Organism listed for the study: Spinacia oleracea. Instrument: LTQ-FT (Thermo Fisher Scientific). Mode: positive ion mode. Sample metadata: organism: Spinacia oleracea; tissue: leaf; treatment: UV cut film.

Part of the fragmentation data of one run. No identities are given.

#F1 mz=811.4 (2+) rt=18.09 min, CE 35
15-50%	666.1,679.9,723.0,788.2,1164.5,1165.4,1222.5
>50%	680.5,736.4,737.0

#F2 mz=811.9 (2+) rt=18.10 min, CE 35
4-15%	1222.5
15-50%	666.4,681.0,722.8,788.6,1165.5,1166.4
>50%	680.2,736.7,737.5

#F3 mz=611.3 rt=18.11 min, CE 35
4-15%	366.2,437.3
15-50%	195.1,397.2,399.3,448.2,450.3,578.2
>50%	398.3,449.2

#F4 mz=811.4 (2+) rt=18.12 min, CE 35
4-15%	788.2,1065.5,1164.5,1222.5
15-50%	666.6,681.0,722.9,1165.4
>50%	680.1,736.8

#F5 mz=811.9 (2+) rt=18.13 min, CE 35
4-15%	1166.5
15-50%	666.5,681.0,722.8,789.0,1165.5,1222.5
>50%	680.2,736.7,737.5

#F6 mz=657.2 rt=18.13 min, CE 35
<4%	318.0,613.0
15-50%	494.9
>50%	333.0

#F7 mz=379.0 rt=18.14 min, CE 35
>50%	310.0,311.0

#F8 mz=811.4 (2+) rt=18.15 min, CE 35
15-50%	666.1,680.9,722.7,736.4,788.2,1164.4,1165.4,1222.5
>50%	680.2,737.1

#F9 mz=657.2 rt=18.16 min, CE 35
<4%	637.9
4-15%	318.0
15-50%	494.9
>50%	333.1

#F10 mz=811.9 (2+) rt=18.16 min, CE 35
4-15%	667.0,722.7,736.3,1222.5
15-50%	666.2,681.0,788.5,1165.5
>50%	680.2,737.0

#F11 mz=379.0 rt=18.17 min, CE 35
>50%	310.0,310.9

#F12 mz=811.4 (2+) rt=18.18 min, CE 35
4-15%	680.9,1222.5
15-50%	666.2,722.7,788.5,1164.5,1165.5
>50%	680.1,736.3,737.0

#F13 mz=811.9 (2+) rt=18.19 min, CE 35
4-15%	722.9,728.2,737.9,1164.7
15-50%	666.2,680.2,681.0,788.6,1165.5
>50%	737.0

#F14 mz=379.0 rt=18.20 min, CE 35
>50%	310.1,311.0

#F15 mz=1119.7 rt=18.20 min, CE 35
15-50%	592.1,601.2
>50%	987.6,1101.8

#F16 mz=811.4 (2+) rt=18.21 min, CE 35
4-15%	680.9,1221.5
15-50%	666.0,722.7,737.3,788.1,1164.4,1165.4
>50%	680.0,736.5

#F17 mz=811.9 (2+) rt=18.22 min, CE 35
4-15%	667.1,1222.5
15-50%	666.3,681.0,722.8,788.5,1165.5
>50%	680.2,736.7,737.4

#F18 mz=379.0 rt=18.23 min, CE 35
>50%	310.0,311.0

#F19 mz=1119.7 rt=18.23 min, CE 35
>50%	893.3,1013.0

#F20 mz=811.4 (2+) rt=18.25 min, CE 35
4-15%	681.0,1065.4,1165.5
15-50%	666.1,722.7,737.4,788.1,1164.4
>50%	680.0,736.6

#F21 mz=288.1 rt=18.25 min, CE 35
<4%	145.2
15-50%	138.1
>50%	95.2,112.1,177.1,270.1

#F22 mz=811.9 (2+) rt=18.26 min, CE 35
4-15%	1166.4
15-50%	666.1,666.9,722.8,723.5,788.6,1165.5
>50%	680.4,736.7,737.5

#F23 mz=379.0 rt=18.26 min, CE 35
>50%	309.9,310.9

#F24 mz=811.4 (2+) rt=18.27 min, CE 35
4-15%	1222.5
15-50%	666.1,679.7,722.7,737.4,788.6,1164.5,1165.5
>50%	680.4,736.6

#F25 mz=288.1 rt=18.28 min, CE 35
15-50%	138.1
>50%	95.1,112.1,177.1,270.1

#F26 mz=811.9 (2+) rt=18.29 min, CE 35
4-15%	722.8,788.3,1164.6,1222.4
15-50%	666.2,681.0,736.5,1165.5
>50%	680.3,737.1

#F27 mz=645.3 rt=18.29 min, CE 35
15-50%	284.9,303.2,403.3,452.4,465.3,593.6,616.6,626.0
>50%	580.1,627.0

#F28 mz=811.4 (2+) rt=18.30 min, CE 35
4-15%	665.8,723.1,788.1,1221.4
15-50%	666.5,737.4,1164.5,1165.5
>50%	680.0,736.6

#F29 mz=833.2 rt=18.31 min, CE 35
<4%	331.3
4-15%	332.2
15-50%	508.9,670.9
>50%	347.1

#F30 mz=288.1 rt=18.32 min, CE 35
<4%	145.1
15-50%	95.2,138.1
>50%	112.1,177.1,270.1

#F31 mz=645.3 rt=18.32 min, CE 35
>50%	310.4,458.6,483.1,494.3,580.3,601.3,613.2,626.3,627.1,629.2

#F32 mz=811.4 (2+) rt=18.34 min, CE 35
4-15%	1222.5
15-50%	666.0,681.0,722.6,788.1,1164.4,1165.4
>50%	680.1,736.2,737.0

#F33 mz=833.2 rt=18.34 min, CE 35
<4%	331.5
4-15%	332.1,670.8
15-50%	509.0
>50%	347.2

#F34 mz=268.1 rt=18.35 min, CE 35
>50%	222.1,249.9

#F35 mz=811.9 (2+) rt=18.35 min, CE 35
15-50%	666.2,667.0,722.8,788.5,1165.4,1166.4
>50%	680.2,680.9,736.7,737.4

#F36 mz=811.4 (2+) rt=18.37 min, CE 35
4-15%	788.6,1065.4
15-50%	666.1,679.7,680.5,722.6,737.4,1164.5,1165.5
>50%	736.5

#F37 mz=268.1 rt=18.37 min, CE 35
>50%	222.0,249.9

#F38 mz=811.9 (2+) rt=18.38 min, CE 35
4-15%	788.3,788.9,1222.5
15-50%	666.3,681.0,723.0,1165.5
>50%	680.2,736.7,737.5

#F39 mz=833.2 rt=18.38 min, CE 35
<4%	331.1,594.5
4-15%	332.1,670.8,809.9
15-50%	508.9
>50%	347.1

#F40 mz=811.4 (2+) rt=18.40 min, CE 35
4-15%	681.0,788.5,1221.4
15-50%	666.1,722.6,737.5,1164.5,1165.5
>50%	680.1,736.6

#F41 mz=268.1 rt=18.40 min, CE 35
>50%	222.1,249.9

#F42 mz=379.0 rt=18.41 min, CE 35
>50%	310.0,311.0

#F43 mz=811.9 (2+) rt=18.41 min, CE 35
15-50%	666.2,681.0,722.8,723.5,788.6,1165.5,1222.4
>50%	680.2,736.7,737.4

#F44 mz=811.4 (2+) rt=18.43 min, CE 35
4-15%	722.8,788.2,1222.5
15-50%	666.3,679.9,737.4,1164.5,1165.5
>50%	680.5,736.7

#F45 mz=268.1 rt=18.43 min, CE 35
>50%	222.0,249.9

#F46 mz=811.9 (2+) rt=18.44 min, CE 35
15-50%	666.6,680.9,723.0,788.6,1165.5,1166.5,1222.5
>50%	680.2,736.7,737.4

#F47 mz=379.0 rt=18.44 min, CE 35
>50%	310.0,311.0

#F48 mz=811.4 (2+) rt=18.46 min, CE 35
4-15%	681.0,723.1,727.7,1165.5
15-50%	666.1,737.4,788.5,1164.5
>50%	680.1,736.6

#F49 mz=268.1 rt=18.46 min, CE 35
>50%	222.1,249.9

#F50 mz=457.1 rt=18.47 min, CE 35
<4%	359.2
>50%	439.1

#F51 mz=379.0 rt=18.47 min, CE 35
>50%	310.1,311.0

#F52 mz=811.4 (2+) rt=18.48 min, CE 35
4-15%	681.0,1221.6
15-50%	666.0,722.6,737.5,788.1,1164.5,1165.5
>50%	680.1,736.5

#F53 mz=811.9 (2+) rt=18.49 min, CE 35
15-50%	666.2,723.0,788.3,1165.5,1166.5,1222.5
>50%	680.1,680.9,736.7,737.5

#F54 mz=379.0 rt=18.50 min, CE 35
>50%	310.0,311.0

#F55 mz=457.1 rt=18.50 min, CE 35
<4%	359.2
>50%	439.1

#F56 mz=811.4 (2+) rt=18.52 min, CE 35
15-50%	666.1,722.6,788.1,1164.5,1165.5,1221.4
>50%	679.8,680.4,736.2,736.9

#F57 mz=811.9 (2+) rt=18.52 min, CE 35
15-50%	666.2,667.0,722.7,788.6,1165.5,1166.4
>50%	680.1,680.9,736.6,737.4

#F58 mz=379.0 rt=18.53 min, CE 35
>50%	310.0,311.0

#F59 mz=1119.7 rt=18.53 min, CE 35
4-15%	586.2,678.1,811.5,853.2
15-50%	758.4,866.0,892.4,957.0
>50%	444.3,1043.0

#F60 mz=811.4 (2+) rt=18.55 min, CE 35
4-15%	1165.4,1221.5
15-50%	666.1,679.7,680.4,722.6,737.4,788.1,1164.5
>50%	736.6

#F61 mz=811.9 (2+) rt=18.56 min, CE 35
4-15%	788.2,1166.5,1222.5
15-50%	666.5,681.0,722.8,1165.4
>50%	680.2,736.7,737.5

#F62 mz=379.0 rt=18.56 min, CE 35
>50%	310.0,311.0

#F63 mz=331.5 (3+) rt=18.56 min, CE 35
4-15%	306.2,315.6,396.8,424.1,438.1
15-50%	316.3,322.3,447.1,475.3
>50%	461.3

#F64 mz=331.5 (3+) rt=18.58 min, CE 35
4-15%	306.4,316.6,396.9,424.2,438.3
15-50%	316.0,322.2,447.3,475.1
>50%	461.3

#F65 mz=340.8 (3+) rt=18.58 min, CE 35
<4%	316.0,396.7,402.9,447.2
4-15%	331.7,438.4,452.4,475.4
15-50%	325.6
>50%	461.4

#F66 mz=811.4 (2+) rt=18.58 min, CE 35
4-15%	681.0,1221.4
15-50%	666.1,722.7,788.1,1164.5,1165.5
>50%	680.0,736.2,737.0

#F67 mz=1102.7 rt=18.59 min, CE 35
4-15%	485.4,608.3,1043.8
15-50%	486.2,647.2,648.2,1044.5,1084.6
>50%	665.2,666.3

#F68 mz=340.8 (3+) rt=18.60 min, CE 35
<4%	315.8,396.8,447.3,452.7
4-15%	331.7,438.1,452.1,475.3
15-50%	325.6
>50%	461.3

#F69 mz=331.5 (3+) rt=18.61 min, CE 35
4-15%	306.3,315.6,396.6,424.4,438.3
15-50%	316.3,322.3,447.4,475.3
>50%	461.3

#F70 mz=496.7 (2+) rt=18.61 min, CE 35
<4%	433.3,482.7
4-15%	410.4,415.8,473.6,474.3
15-50%	447.3
>50%	424.3,438.3

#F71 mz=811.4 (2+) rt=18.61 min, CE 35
15-50%	666.1,681.0,723.0,737.5,788.1,1164.4,1165.4
>50%	680.0,736.2,736.8

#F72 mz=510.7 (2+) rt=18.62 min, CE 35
4-15%	424.4,429.9,447.4,496.9
15-50%	461.4,487.8
>50%	438.4,452.3

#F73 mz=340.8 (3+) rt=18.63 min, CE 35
<4%	315.9,397.0,475.8
4-15%	331.7,402.8,438.4,452.3,475.2
15-50%	325.7
>50%	461.3

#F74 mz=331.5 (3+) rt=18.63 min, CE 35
4-15%	306.3,396.9,424.4,438.4
15-50%	315.6,316.3,322.3,447.4,475.3
>50%	461.3

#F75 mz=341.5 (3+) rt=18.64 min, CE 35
<4%	316.1,402.9
4-15%	331.7,438.4,447.4,452.3,462.4,475.3
15-50%	325.8
>50%	461.4

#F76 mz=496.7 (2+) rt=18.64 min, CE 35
<4%	433.3,482.7
4-15%	410.4,415.9
15-50%	447.3,473.8
>50%	424.3,438.3

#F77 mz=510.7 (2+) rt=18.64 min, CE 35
<4%	447.4,488.3
4-15%	424.4,429.9,487.7,496.9
15-50%	461.3
>50%	438.3,452.3

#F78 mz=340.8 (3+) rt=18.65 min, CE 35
<4%	315.9,396.9,438.9,452.8
4-15%	331.6,438.2,452.2,475.2
15-50%	325.7
>50%	461.4

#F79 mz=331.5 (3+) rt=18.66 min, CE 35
4-15%	306.3,396.9,424.3,438.3
15-50%	315.7,316.3,322.3,447.2,475.3
>50%	461.3

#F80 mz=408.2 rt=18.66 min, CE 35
<4%	390.2
15-50%	162.0,333.1
>50%	262.1,279.1

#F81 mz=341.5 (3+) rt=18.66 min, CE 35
<4%	402.9
4-15%	331.8,438.4,452.2,452.8,462.5,475.1,475.8
15-50%	325.8
>50%	461.4

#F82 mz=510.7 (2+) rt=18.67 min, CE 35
<4%	447.4,496.9
4-15%	424.4,429.9,487.7,488.4
15-50%	461.4
>50%	438.4,452.3

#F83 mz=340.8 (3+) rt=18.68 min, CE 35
<4%	315.9,397.0,438.8,447.2
4-15%	331.6,438.2,452.3,475.2
15-50%	325.6
>50%	461.4

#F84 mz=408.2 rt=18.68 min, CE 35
4-15%	390.2
15-50%	162.0,333.1
>50%	262.1,279.1

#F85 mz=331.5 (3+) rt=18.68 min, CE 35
4-15%	306.2,396.8,424.2,438.1,447.8
15-50%	316.1,322.2,447.2,475.3
>50%	461.4

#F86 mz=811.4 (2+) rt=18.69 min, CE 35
4-15%	665.8,666.4,680.8,1221.5
15-50%	722.6,737.4,1164.4,1165.4
>50%	680.0,736.6

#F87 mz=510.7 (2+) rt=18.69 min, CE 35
<4%	447.3
4-15%	424.4,429.9,461.8,497.0
15-50%	461.2,487.9
>50%	438.3,452.3

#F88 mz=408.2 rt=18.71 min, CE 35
<4%	390.1
15-50%	162.0,333.2
>50%	262.0,279.2

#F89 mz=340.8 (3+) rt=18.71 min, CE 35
<4%	315.9,402.6,447.2
4-15%	331.6,396.8,438.4,452.4,475.3
15-50%	325.6
>50%	461.4

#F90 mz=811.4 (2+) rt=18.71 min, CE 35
4-15%	722.3,722.9,1065.4
15-50%	666.1,680.9,737.4,1164.4,1165.5
>50%	680.0,736.5

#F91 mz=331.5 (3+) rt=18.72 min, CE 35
4-15%	424.3,475.7
15-50%	306.4,322.3,396.8,447.3,461.8,475.1
>50%	316.1,461.2

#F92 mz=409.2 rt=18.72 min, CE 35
<4%	390.2,391.1
4-15%	163.0,333.1,334.2
15-50%	162.1,263.1,280.2
>50%	262.0,279.1

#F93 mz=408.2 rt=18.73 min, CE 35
4-15%	390.1
15-50%	162.1,333.1
>50%	262.0,279.1

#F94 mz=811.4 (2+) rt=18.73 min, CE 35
4-15%	1065.5
15-50%	666.1,679.8,722.6,788.1,1164.5,1165.5
>50%	680.4,736.3,736.9

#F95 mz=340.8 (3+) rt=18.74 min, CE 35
<4%	315.8,396.8,402.9,475.8
4-15%	331.7,438.4,452.3,475.1
15-50%	325.7
>50%	461.4

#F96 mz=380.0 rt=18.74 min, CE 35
4-15%	310.0
15-50%	311.2
>50%	312.0

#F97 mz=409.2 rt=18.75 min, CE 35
<4%	390.1
4-15%	163.2,333.1,334.1,391.2
15-50%	162.0,263.1
>50%	262.0,279.1,280.1

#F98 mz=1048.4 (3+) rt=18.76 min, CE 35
15-50%	957.6,994.3,1011.5,1014.4,1017.8,1020.8,1021.5,1023.8,1026.9
>50%	1027.5

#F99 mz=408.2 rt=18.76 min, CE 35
<4%	260.2,390.1
15-50%	162.1,333.2
>50%	262.0,279.1

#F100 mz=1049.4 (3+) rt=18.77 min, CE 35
15-50%	995.1,1012.5,1014.9,1017.8,1018.6,1021.7,1023.8,1024.7,1436.0
>50%	1027.6

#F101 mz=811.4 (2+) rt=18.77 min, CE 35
4-15%	665.8
15-50%	666.5,680.9,723.1,737.5,788.1,1164.4,1165.5
>50%	680.1,736.6

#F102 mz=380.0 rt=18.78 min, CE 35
4-15%	310.1
15-50%	311.0
>50%	311.9

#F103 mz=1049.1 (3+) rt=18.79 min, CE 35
15-50%	985.7,994.0,994.8,1014.0,1018.0,1021.5,1023.5,1024.3
>50%	1027.1,1027.8

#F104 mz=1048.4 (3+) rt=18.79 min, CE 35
15-50%	994.0,1008.4,1011.7,1014.0,1021.1,1435.7,1491.1
>50%	1017.8,1023.6,1027.2

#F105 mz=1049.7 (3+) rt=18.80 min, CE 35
15-50%	973.9,994.4,1012.5,1018.1,1021.7,1028.4,1436.8
>50%	1014.9,1024.1,1027.7

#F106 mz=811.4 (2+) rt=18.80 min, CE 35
4-15%	722.3,723.1,788.4,1221.5
15-50%	666.1,737.3,1164.5,1165.4
>50%	680.0,736.5

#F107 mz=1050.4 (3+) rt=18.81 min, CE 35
15-50%	993.3,995.2,1016.4,1019.0,1024.6,1437.3,1492.3
>50%	1022.9,1028.1,1028.7

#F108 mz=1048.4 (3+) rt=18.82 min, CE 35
15-50%	994.7,1002.3,1008.4,1012.4,1014.3,1017.9,1022.0,1023.5,1028.1
>50%	1027.4

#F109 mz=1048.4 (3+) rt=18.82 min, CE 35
15-50%	979.1,994.1,1014.2,1015.1,1021.3,1435.5,1490.6
>50%	1017.7,1023.7,1027.2

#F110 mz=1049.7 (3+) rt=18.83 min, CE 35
15-50%	994.8,1008.6,1014.9,1016.1,1018.1,1018.7,1022.0,1023.9,1491.5
>50%	1027.8

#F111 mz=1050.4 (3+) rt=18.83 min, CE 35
15-50%	995.2,996.1,1010.0,1015.5,1016.6,1022.6,1029.3
>50%	1018.5,1024.6,1028.4

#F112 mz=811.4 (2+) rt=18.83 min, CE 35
4-15%	1221.5
15-50%	666.1,680.9,722.6,788.1,1164.4,1165.5
>50%	680.0,736.3,737.0

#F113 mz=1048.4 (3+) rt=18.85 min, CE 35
15-50%	988.4,993.9,1003.1,1014.7,1021.5,1024.0,1028.1,1491.7
>50%	1018.2,1027.2

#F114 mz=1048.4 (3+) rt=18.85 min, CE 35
15-50%	994.3,1014.1,1017.4,1018.2,1021.1,1021.7,1023.4,1435.7,1490.2
>50%	1027.2

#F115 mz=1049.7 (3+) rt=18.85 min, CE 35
15-50%	994.7,1009.0,1011.6,1015.0,1018.2,1022.2,1023.9,1436.6,1491.8
>50%	1027.7

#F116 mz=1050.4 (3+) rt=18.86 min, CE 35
4-15%	1034.1
15-50%	994.7,995.6,1015.9,1018.7,1022.4,1024.8,1437.5,1492.6
>50%	1028.4

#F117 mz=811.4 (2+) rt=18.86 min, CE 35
4-15%	680.9,1221.5
15-50%	666.1,722.6,737.4,788.1,1164.5,1165.5
>50%	680.0,736.6

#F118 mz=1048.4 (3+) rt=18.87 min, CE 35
15-50%	964.3,987.0,994.4,1008.4,1014.3,1018.3,1021.2,1023.9,1435.8
>50%	1027.3
